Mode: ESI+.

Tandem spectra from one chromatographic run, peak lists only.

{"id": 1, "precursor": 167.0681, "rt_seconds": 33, "mzs": [84.9579, 95.0646, 109.0998, 111.0448, 120.0812, 121.0805, 121.0996, 122.0819, 125.0612, 131.0518, 139.1097, 148.1097, 149.0625, 149.1169, 150.0501, 161.0121, 167.0671], "intensities": [9, 3, 3, 4, 100, 10, 9, 3, 7, 6, 3, 5, 8, 4, 4, 4, 69]}

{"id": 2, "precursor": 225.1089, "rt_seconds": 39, "mzs": [85.0653, 98.9492, 109.0721, 121.0265, 124.0417, 127.1078, 142.9616, 151.0721, 167.0705, 168.0935, 169.0611, 177.0176, 179.0354, 180.0529, 180.1005, 184.0639, 187.0940, 189.0422, 189.0876, 189.1211, 190.1141, 200.9723, 206.0540, 207.0992, 209.1442, 219.0217, 225.1099], "intensities": [8, 5, 7, 7, 8, 6, 5, 6, 5, 8, 5, 7, 8, 7, 8, 10, 6, 10, 6, 10, 6, 6, 7, 8, 6, 7, 100]}

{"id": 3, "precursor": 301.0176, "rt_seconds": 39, "mzs": [108.0681, 115.0773, 118.0513, 185.0813, 186.0888, 190.1015, 192.0652, 204.0335, 221.0583, 222.0670, 223.0547, 224.0574, 299.1421, 301.0207], "intensities": [3, 3, 3, 15, 51, 3, 5, 12, 100, 9, 17, 4, 8, 13]}

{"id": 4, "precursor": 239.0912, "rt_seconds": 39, "mzs": [81.0692, 89.0610, 99.0444, 113.0619, 119.0158, 133.0840, 139.0718, 147.0778, 168.9841, 171.0544, 176.1086, 177.1096, 179.0512, 188.0276, 196.0303, 203.0683, 213.0428, 221.0801, 239.0895], "intensities": [11, 8, 9, 9, 11, 9, 7, 6, 9, 8, 7, 6, 7, 8, 8, 8, 7, 8, 100]}

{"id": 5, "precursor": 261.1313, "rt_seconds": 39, "mzs": [81.0702, 98.9848, 109.0998, 137.0658, 144.1033, 145.0790, 153.0476, 157.0227, 161.0778, 182.0109, 189.0188, 197.0583, 197.0920, 202.0600, 203.0068, 207.0990, 207.1282, 219.0555, 221.0588, 225.1080, 226.1143, 227.0399, 227.1234, 233.0674, 238.0717, 261.1285], "intensities": [10, 5, 5, 8, 5, 7, 6, 7, 5, 5, 7, 5, 7, 5, 4, 5, 5, 7, 16, 5, 4, 4, 5, 5, 6, 100]}

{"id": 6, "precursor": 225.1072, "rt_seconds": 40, "mzs": [85.0643, 101.0593, 121.0819, 133.0250, 134.0652, 137.0556, 141.0846, 145.9553, 155.9470, 164.0422, 167.0307, 177.0668, 179.0011, 179.0334, 180.0708, 187.0240, 195.1021, 197.0817], "intensities": [63, 43, 57, 100, 39, 67, 39, 67, 43, 70, 41, 37, 41, 35, 59, 57, 39, 50]}

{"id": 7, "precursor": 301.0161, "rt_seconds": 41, "mzs": [152.0010, 157.0792, 158.9963, 169.0636, 184.0757, 185.0488, 185.0833, 186.0898, 187.0934, 201.0537, 204.0321, 205.0221, 207.0607, 214.0746, 219.0349, 221.0575, 222.0602, 223.0548, 239.0529, 247.0811, 299.1429, 301.0170], "intensities": [4, 6, 5, 5, 6, 4, 15, 42, 9, 4, 7, 5, 3, 3, 3, 100, 32, 18, 3, 3, 6, 20]}

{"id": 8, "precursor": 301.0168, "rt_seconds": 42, "mzs": [93.0698, 99.0410, 139.0689, 151.0549, 155.0640, 157.0821, 169.0622, 185.0841, 186.0891, 187.0927, 195.0969, 204.0340, 221.0591, 222.0594, 223.0544, 301.0157], "intensities": [4, 4, 3, 3, 3, 8, 5, 18, 69, 5, 5, 5, 100, 9, 38, 16]}

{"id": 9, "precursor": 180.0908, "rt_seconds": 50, "mzs": [79.0557, 93.0685, 97.1027, 98.9767, 99.0451, 109.0420, 111.0454, 120.0232, 123.0138, 124.0162, 133.0510, 135.0574, 141.0882, 143.1077, 151.0713, 151.1100, 155.0648, 156.8759, 164.0640, 167.0839, 168.0745, 170.0624, 171.0852, 178.0507, 180.0886], "intensities": [8, 6, 5, 6, 5, 8, 6, 8, 6, 4, 7, 13, 4, 4, 4, 7, 7, 6, 4, 7, 12, 8, 100, 6, 38]}

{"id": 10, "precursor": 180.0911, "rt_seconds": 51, "mzs": [118.0461, 125.0987, 127.0497, 129.0211, 143.1077, 145.0520, 149.0574, 158.0732, 160.9641, 162.0775, 163.0131, 166.0644, 167.0900, 171.0325, 171.0857, 172.0928, 173.0468, 175.9267, 180.0911], "intensities": [15, 6, 22, 11, 5, 5, 9, 7, 5, 19, 4, 7, 4, 16, 100, 10, 4, 8, 68]}

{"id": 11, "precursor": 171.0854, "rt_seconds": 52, "mzs": [78.0470, 85.0635, 93.0702, 107.0809, 113.0587, 115.0043, 129.0890, 138.0535, 142.9990, 147.0471, 153.0566, 153.0915, 157.0161, 159.0696, 162.0782, 171.0840], "intensities": [8, 8, 6, 5, 10, 8, 9, 11, 9, 5, 12, 14, 16, 6, 8, 100]}

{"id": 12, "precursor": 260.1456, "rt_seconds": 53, "mzs": [113.0428, 117.0470, 118.0429, 125.0972, 131.9773, 140.0331, 141.0716, 142.0662, 143.1119, 150.0823, 153.0568, 153.0734, 162.0807, 167.0843, 171.0859, 180.0927, 181.0565, 181.0948, 184.0685, 187.1131, 192.0955, 197.9389, 199.0700, 207.1023, 214.0661, 217.0726, 235.0937, 243.0318, 244.1183], "intensities": [3, 4, 4, 3, 4, 4, 5, 3, 4, 4, 4, 4, 10, 3, 30, 100, 7, 7, 3, 3, 3, 4, 6, 4, 3, 10, 3, 4, 3]}

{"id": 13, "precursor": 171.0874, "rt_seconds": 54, "mzs": [91.0324, 95.0447, 102.9504, 109.0574, 113.9760, 118.0471, 125.0569, 125.0963, 127.0517, 128.9777, 129.0231, 130.9667, 132.0063, 139.0076, 139.0383, 143.1107, 148.0405, 153.0572, 153.0817, 155.0476, 159.0471, 160.0721, 163.0655, 165.0066, 169.0233, 171.0859], "intensities": [11, 8, 7, 11, 7, 10, 7, 5, 14, 6, 8, 7, 8, 6, 25, 6, 10, 12, 13, 6, 7, 10, 7, 8, 8, 100]}

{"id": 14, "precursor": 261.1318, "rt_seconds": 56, "mzs": [85.0629, 86.0979, 109.0022, 125.0927, 133.0609, 135.0727, 143.0499, 143.1086, 145.0907, 146.0600, 151.0654, 154.1041, 154.9291, 155.0399, 155.1089, 156.0432, 163.1093, 165.0889, 167.1043, 170.9726, 171.0831, 172.0826, 173.8846, 174.0621, 179.0821, 180.0922, 182.0945, 184.0812, 190.0450, 199.0645, 200.0665, 215.0884, 216.1343, 217.0748, 259.1151, 261.1296], "intensities": [2, 2, 2, 2, 3, 2, 2, 5, 2, 2, 2, 2, 2, 2, 3, 4, 3, 2, 2, 3, 21, 2, 2, 3, 2, 20, 3, 2, 2, 3, 2, 2, 4, 2, 2, 100]}

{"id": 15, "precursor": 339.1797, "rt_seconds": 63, "mzs": [125.0586, 128.0982, 157.0825, 167.0719, 179.0426, 179.0707, 181.0824, 182.0851, 183.0994, 184.1031, 203.0763, 215.0378, 215.0629, 217.0764, 231.1231, 232.0989, 246.0560, 247.0028, 258.1291, 266.9338, 303.3157, 311.1191, 337.0961, 337.1802, 337.2185], "intensities": [4, 4, 4, 4, 4, 12, 100, 5, 42, 5, 5, 3, 7, 4, 4, 3, 4, 5, 6, 5, 4, 3, 6, 5, 5]}

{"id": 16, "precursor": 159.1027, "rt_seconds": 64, "mzs": [81.0688, 95.0872, 97.0656, 98.0660, 99.0797, 113.0981, 117.0920, 123.0819, 125.0043, 126.0263, 135.9499, 141.0906, 142.0968], "intensities": [4, 5, 40, 7, 10, 5, 3, 5, 3, 3, 4, 100, 10]}

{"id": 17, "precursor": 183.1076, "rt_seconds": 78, "mzs": [85.0670, 95.0820, 97.0502, 97.0654, 99.0432, 100.9450, 102.0902, 107.0826, 113.9670, 123.0777, 125.0599, 127.0743, 137.0589, 137.0966, 137.9965, 139.1144, 147.0782, 148.0823, 153.0922, 153.9712, 155.0754, 155.1061, 165.0571, 165.0917, 167.0926, 168.0334], "intensities": [5, 8, 4, 18, 13, 4, 5, 9, 6, 19, 58, 11, 13, 25, 6, 7, 5, 10, 5, 4, 6, 14, 5, 100, 5, 6]}

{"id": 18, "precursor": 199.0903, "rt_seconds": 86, "mzs": [95.0494, 128.9417, 129.0425, 131.9520, 135.0614, 136.0335, 139.0054, 139.0790, 141.0942, 143.0709, 151.0386, 153.0952, 158.9604, 165.0976, 167.0372, 167.0684, 169.0589, 176.0175, 181.0868, 183.0977, 188.0756, 190.9828, 199.0927], "intensities": [16, 8, 14, 7, 6, 7, 5, 14, 7, 6, 10, 10, 8, 9, 8, 8, 18, 5, 9, 7, 11, 5, 100]}

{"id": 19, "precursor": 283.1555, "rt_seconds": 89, "mzs": [89.0584, 95.0597, 124.0271, 129.0586, 132.9009, 134.0977, 142.0759, 149.1297, 151.0772, 151.0955, 166.0628, 170.0182, 173.0636, 177.0994, 177.1223, 181.0868, 188.9200, 194.0824, 195.1026, 205.0804, 205.1146, 221.1399, 224.1000, 241.0386, 283.1520], "intensities": [16, 4, 8, 12, 7, 6, 5, 6, 6, 5, 7, 6, 5, 12, 7, 5, 7, 5, 6, 4, 4, 9, 4, 4, 100]}

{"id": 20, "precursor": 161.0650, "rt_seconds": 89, "mzs": [88.0184, 98.0123, 111.0277, 111.9650, 115.0067, 115.0395, 120.0353, 121.0173, 124.0395, 128.9972, 129.0402, 130.0436, 131.9746, 132.0318, 137.0357, 138.0429, 139.0487, 140.0446, 142.0403, 146.0379, 147.0482, 148.0572, 150.0549, 151.0480, 161.0648], "intensities": [3, 5, 12, 3, 6, 4, 9, 4, 3, 4, 25, 4, 4, 3, 8, 64, 16, 4, 5, 3, 44, 6, 4, 4, 100]}

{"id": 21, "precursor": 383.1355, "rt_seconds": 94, "mzs": [125.0261, 147.0467, 169.0397, 174.0724, 181.0748, 183.0962, 199.0634, 205.0900, 223.0950, 223.1255, 224.0957, 224.1308, 225.0744, 225.1107, 227.0272, 238.1151, 239.0970, 245.0331, 291.1187, 292.1116, 293.0668, 309.1107, 317.0888], "intensities": [6, 9, 10, 8, 9, 36, 8, 7, 100, 8, 7, 6, 18, 7, 10, 9, 8, 7, 10, 7, 7, 6, 10]}

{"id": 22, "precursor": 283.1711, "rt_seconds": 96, "mzs": [89.0631, 96.0430, 97.0658, 99.0829, 101.0598, 133.0613, 133.0826, 142.9908, 145.0521, 149.0934, 167.0826, 169.0165, 184.0741, 191.0905, 191.1100, 191.8878, 193.0368, 221.0794, 221.1037, 225.0453, 239.1490, 242.0294, 243.0149, 246.0401, 248.1731, 256.0702, 261.0598, 264.0304, 265.1365, 273.1105], "intensities": [100, 23, 27, 24, 33, 22, 79, 40, 31, 23, 26, 21, 26, 40, 46, 22, 21, 36, 22, 21, 35, 38, 28, 29, 36, 38, 28, 28, 60, 27]}

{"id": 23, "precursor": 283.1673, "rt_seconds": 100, "mzs": [89.0619, 90.0630, 133.0821, 139.0289, 154.1655, 159.1070, 164.0464, 165.0548, 169.0834, 173.0213, 175.0464, 179.1030, 191.0660, 193.0611, 201.0409, 202.9610, 205.1045, 223.0967, 235.0482, 239.0609, 239.1472, 241.0365, 242.0708, 247.0758, 265.0385, 265.0941, 265.1433, 281.1469], "intensities": [37, 30, 100, 26, 24, 18, 27, 18, 18, 16, 26, 29, 16, 19, 26, 19, 20, 53, 20, 24, 20, 21, 32, 23, 18, 29, 44, 38]}

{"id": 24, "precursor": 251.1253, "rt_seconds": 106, "mzs": [89.0565, 111.0417, 133.0693, 146.9747, 158.0200, 169.0486, 181.0506, 185.0165, 185.0658, 189.0914, 191.9664, 200.0386, 213.0099, 216.0864, 217.1210, 221.0306, 223.0468, 225.0386, 229.0812, 232.0794, 233.1553, 241.0422, 241.9776, 242.2976, 251.1271], "intensities": [8, 7, 8, 8, 5, 7, 7, 8, 9, 5, 5, 9, 7, 7, 7, 8, 7, 6, 5, 7, 8, 6, 10, 6, 100]}

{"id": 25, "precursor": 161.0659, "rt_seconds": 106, "mzs": [77.0410, 96.0234, 97.0675, 97.9901, 104.0303, 116.0301, 117.0338, 126.0394, 137.0346, 138.0432, 138.0647, 139.0466, 140.9916, 143.0715, 143.1101, 148.0577, 153.0074, 158.9680, 161.0636], "intensities": [6, 7, 5, 7, 10, 5, 7, 9, 11, 19, 4, 17, 6, 7, 6, 15, 5, 6, 100]}

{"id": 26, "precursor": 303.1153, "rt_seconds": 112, "mzs": [109.1022, 122.0330, 129.0714, 134.0947, 137.0592, 138.0645, 141.0674, 142.0711, 151.0350, 151.0712, 161.0141, 165.0596, 165.0896, 167.1445, 172.9466, 177.0324, 193.0498, 193.1211, 195.1375, 197.2240, 201.0459, 211.0501, 218.0949, 222.0986, 223.0583, 237.0075, 241.0547, 241.0843, 247.1716, 253.0816, 271.0903, 272.1005, 273.0032, 283.1060, 285.0985, 301.1302], "intensities": [5, 8, 7, 4, 100, 5, 6, 9, 16, 6, 5, 5, 6, 5, 6, 6, 5, 6, 6, 6, 5, 5, 6, 5, 5, 6, 6, 6, 8, 6, 5, 5, 6, 5, 5, 6]}

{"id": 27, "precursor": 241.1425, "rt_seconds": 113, "mzs": [74.9488, 85.0620, 101.0556, 102.0896, 111.1207, 112.0845, 128.1055, 161.0830, 163.0711, 165.1270, 181.0601, 181.0873, 181.1197, 193.0773, 195.0183, 198.0912, 204.0751, 209.0513, 220.0597, 223.0478, 223.0928, 223.1338, 224.0980, 225.1185, 228.1512, 233.0878, 235.0308, 238.0486, 239.1218, 241.1394], "intensities": [5, 5, 7, 9, 7, 7, 6, 5, 5, 6, 7, 5, 6, 6, 7, 6, 7, 5, 10, 5, 7, 6, 5, 8, 8, 8, 6, 7, 10, 100]}

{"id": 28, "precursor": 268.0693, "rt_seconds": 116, "mzs": [85.0669, 97.0648, 105.0340, 125.0579, 130.9995, 133.0859, 139.0948, 147.0681, 162.1011, 165.9859, 172.9578, 173.0090, 173.1017, 182.0357, 183.0367, 189.0938, 197.0962, 205.1276, 209.0802, 215.1134, 223.9998, 225.1065, 229.0609, 233.1540, 243.0895, 249.1178, 251.0619, 266.0819], "intensities": [49, 44, 47, 51, 60, 58, 51, 65, 58, 44, 49, 60, 72, 54, 47, 70, 56, 63, 100, 51, 63, 44, 40, 42, 44, 91, 100, 37]}

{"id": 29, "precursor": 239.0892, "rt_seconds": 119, "mzs": [107.0433, 111.0788, 135.0445, 141.0516, 151.0682, 153.0908, 155.0703, 173.0482, 181.0823, 181.1238, 191.0638, 193.0836, 211.1311, 221.1146, 221.1500, 223.1235, 224.0543, 235.8615, 239.0887], "intensities": [6, 6, 8, 7, 7, 8, 6, 7, 6, 6, 7, 15, 9, 7, 5, 5, 5, 5, 100]}

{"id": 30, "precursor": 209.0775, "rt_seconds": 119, "mzs": [77.0395, 96.0778, 99.0432, 127.0766, 135.0453, 136.0159, 139.0765, 151.1173, 153.0946, 154.8984, 155.0193, 160.0770, 162.1279, 166.0782, 169.1152, 171.0306, 179.0318, 181.0861, 185.0614, 191.1090, 192.0652, 193.1173, 194.0580, 197.0889, 209.0784], "intensities": [5, 4, 3, 3, 3, 2, 4, 3, 3, 3, 3, 5, 4, 3, 3, 4, 4, 5, 4, 3, 2, 4, 3, 5, 100]}

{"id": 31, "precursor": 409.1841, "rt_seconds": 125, "mzs": [115.0547, 161.0971, 167.0708, 167.9975, 181.0845, 193.0822, 209.0780, 216.0827, 225.0466, 225.1135, 235.1125, 237.0257, 237.0727, 241.1398, 248.0738, 262.0657, 277.0858, 277.1120, 321.1103, 321.3540, 321.9616, 334.7057, 345.1821, 359.1096, 365.1462, 365.1852, 368.0809, 369.0080, 373.1332, 385.0925, 391.1534, 393.1472, 403.1601, 407.1807, 407.2279, 409.1817], "intensities": [6, 7, 11, 5, 6, 12, 29, 5, 5, 6, 5, 5, 8, 9, 5, 6, 5, 6, 6, 6, 6, 9, 8, 7, 10, 10, 7, 5, 7, 6, 5, 5, 6, 8, 9, 100]}

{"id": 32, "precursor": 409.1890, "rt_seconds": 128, "mzs": [123.0584, 148.0791, 156.0419, 164.9399, 165.0284, 174.0135, 177.0939, 208.1353, 209.0809, 211.0954, 213.0881, 216.0600, 221.0590, 223.0993, 228.1196, 237.1131, 241.0702, 241.1399, 243.0556, 247.1133, 252.0620, 257.0982, 261.0418, 261.0680, 267.1209, 275.1241, 295.0316, 300.1217, 306.1119, 368.2325, 391.1565, 391.1930, 395.9678, 404.4193, 407.1839, 409.1923], "intensities": [2, 3, 3, 2, 2, 2, 2, 3, 4, 3, 2, 2, 4, 5, 4, 3, 2, 8, 3, 3, 2, 2, 3, 2, 3, 3, 2, 2, 2, 4, 3, 31, 3, 3, 7, 100]}

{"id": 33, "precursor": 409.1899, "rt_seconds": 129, "mzs": [121.0268, 163.0663, 184.0375, 185.0814, 191.0685, 191.1101, 209.0783, 211.0789, 218.1376, 221.1302, 222.0886, 222.1105, 223.0952, 225.0067, 225.1092, 234.9844, 235.1403, 241.1414, 247.1022, 249.0702, 261.0653, 265.0708, 267.1208, 319.1270, 323.0995, 329.0859, 344.0518, 351.1629, 353.1940, 373.1046, 391.1920, 393.1487, 406.1810, 407.1343, 407.1925, 409.1923], "intensities": [3, 2, 2, 3, 3, 2, 12, 3, 2, 2, 2, 2, 4, 2, 5, 2, 2, 6, 2, 2, 8, 2, 2, 3, 3, 2, 2, 3, 3, 2, 22, 2, 3, 2, 8, 100]}

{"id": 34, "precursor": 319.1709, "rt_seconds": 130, "mzs": [85.0606, 101.0600, 109.1045, 116.0571, 139.0873, 141.0936, 147.0780, 157.0896, 177.0611, 180.9806, 185.0810, 190.1326, 204.1059, 205.0850, 207.1044, 214.0535, 221.0662, 222.0913, 229.0571, 251.0931, 255.0736, 260.0939, 261.0619, 263.1660, 265.1577, 267.1102, 267.1577, 268.1256, 280.1014, 281.1386, 283.0894, 285.1675, 303.0792, 303.1260, 317.1247, 319.1715], "intensities": [3, 4, 3, 3, 3, 4, 3, 3, 4, 4, 3, 3, 3, 6, 3, 3, 4, 6, 5, 3, 3, 3, 3, 3, 4, 4, 11, 3, 3, 4, 3, 5, 3, 6, 4, 100]}

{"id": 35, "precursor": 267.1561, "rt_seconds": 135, "mzs": [87.0433, 97.0658, 99.0357, 121.1044, 124.0450, 134.0026, 147.1150, 151.9868, 157.0632, 163.0724, 168.1099, 174.1082, 180.0728, 185.0045, 185.1119, 187.1037, 189.0905, 191.1272, 198.1139, 201.1291, 205.0788, 207.0677, 211.0712, 212.0727, 216.0833, 223.0617, 223.0911, 248.1030, 249.0811, 249.1149, 249.1456, 250.0981, 250.1415, 263.0687, 265.1417, 267.1546], "intensities": [8, 10, 7, 9, 7, 7, 7, 6, 7, 10, 8, 6, 11, 6, 7, 10, 18, 11, 9, 6, 7, 7, 9, 7, 7, 6, 8, 12, 6, 16, 6, 6, 6, 7, 8, 100]}

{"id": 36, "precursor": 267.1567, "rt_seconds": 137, "mzs": [84.0829, 96.0383, 123.0434, 125.0586, 128.0654, 134.0969, 135.0631, 137.1031, 139.0690, 161.0959, 165.0565, 165.0769, 169.1222, 173.0535, 173.0977, 175.1032, 178.0540, 185.1094, 190.1008, 192.0386, 193.0878, 195.0981, 200.0208, 203.1454, 207.1081, 209.0493, 220.1023, 230.0666, 233.1188, 236.0991, 249.1145, 249.1501, 250.1182, 251.1004, 265.1051, 267.1580], "intensities": [3, 3, 3, 3, 3, 4, 5, 4, 4, 3, 3, 4, 3, 3, 6, 4, 4, 4, 4, 4, 4, 3, 5, 5, 4, 4, 3, 3, 4, 3, 5, 3, 4, 4, 4, 100]}

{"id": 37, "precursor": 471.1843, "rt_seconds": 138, "mzs": [101.0610, 117.0694, 132.1010, 156.9921, 184.0565, 225.1150, 227.0208, 231.0524, 234.0812, 237.0915, 249.0064, 250.1226, 251.1371, 253.0998, 256.1164, 259.0780, 265.1410, 265.1667, 275.0866, 278.1172, 281.1402, 282.0912, 283.0647, 283.1506, 285.0370, 307.1027, 323.1460, 348.1318, 350.6772, 410.1583, 425.0776, 468.2012, 469.1787, 469.2170, 469.2570, 471.1833], "intensities": [4, 3, 4, 3, 4, 4, 3, 3, 10, 4, 4, 3, 5, 3, 4, 6, 5, 4, 4, 3, 4, 4, 6, 27, 3, 3, 4, 3, 3, 4, 4, 3, 7, 7, 3, 100]}

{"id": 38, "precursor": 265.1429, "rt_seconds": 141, "mzs": [105.0691, 107.0849, 111.0426, 121.1038, 125.0554, 128.0601, 133.1010, 137.9861, 146.0607, 154.0754, 158.0508, 158.0734, 159.0812, 161.0889, 163.0747, 166.0733, 168.0648, 174.0642, 175.0768, 191.0751, 193.0616, 193.0839, 202.0973, 208.1060, 211.0864, 219.1286, 232.0967, 234.0505, 235.1263, 236.0994, 245.0451, 249.1112, 249.1513, 252.0837, 263.1264, 265.1400], "intensities": [6, 6, 15, 6, 6, 6, 5, 7, 9, 7, 8, 10, 7, 5, 11, 7, 6, 8, 12, 6, 9, 16, 7, 6, 9, 7, 11, 6, 6, 7, 6, 17, 12, 8, 6, 100]}

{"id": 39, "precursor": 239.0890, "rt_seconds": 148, "mzs": [83.0506, 89.0568, 94.0659, 109.1024, 111.0837, 114.9644, 123.0758, 127.0736, 139.0756, 144.0542, 150.0669, 159.0786, 165.0877, 167.0697, 169.0541, 175.1095, 191.0635, 192.1127, 203.1129, 209.0636, 209.0950, 210.0816, 220.1045, 222.1512, 222.1736, 222.9928, 223.1342, 239.0907], "intensities": [6, 10, 11, 12, 15, 6, 7, 5, 13, 8, 6, 9, 18, 8, 9, 11, 11, 10, 6, 6, 7, 10, 9, 14, 9, 7, 7, 100]}

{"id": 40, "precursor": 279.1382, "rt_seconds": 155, "mzs": [108.0880, 109.0955, 116.0610, 117.0675, 131.0479, 142.0775, 147.0841, 153.0646, 156.0269, 157.0710, 158.0664, 165.0894, 171.1287, 177.0549, 181.0868, 183.0815, 184.0917, 186.0674, 195.0742, 199.0831, 211.0745, 212.0793, 225.0851, 226.1006, 228.1110, 237.0848, 238.1002, 240.0689, 258.0820, 261.1290, 263.1269, 266.0805, 267.0875, 269.0945, 277.1248, 279.1352], "intensities": [7, 5, 10, 9, 14, 5, 7, 7, 5, 5, 6, 14, 9, 5, 8, 5, 8, 6, 6, 7, 71, 8, 9, 12, 6, 8, 10, 5, 12, 5, 7, 9, 40, 6, 6, 100]}
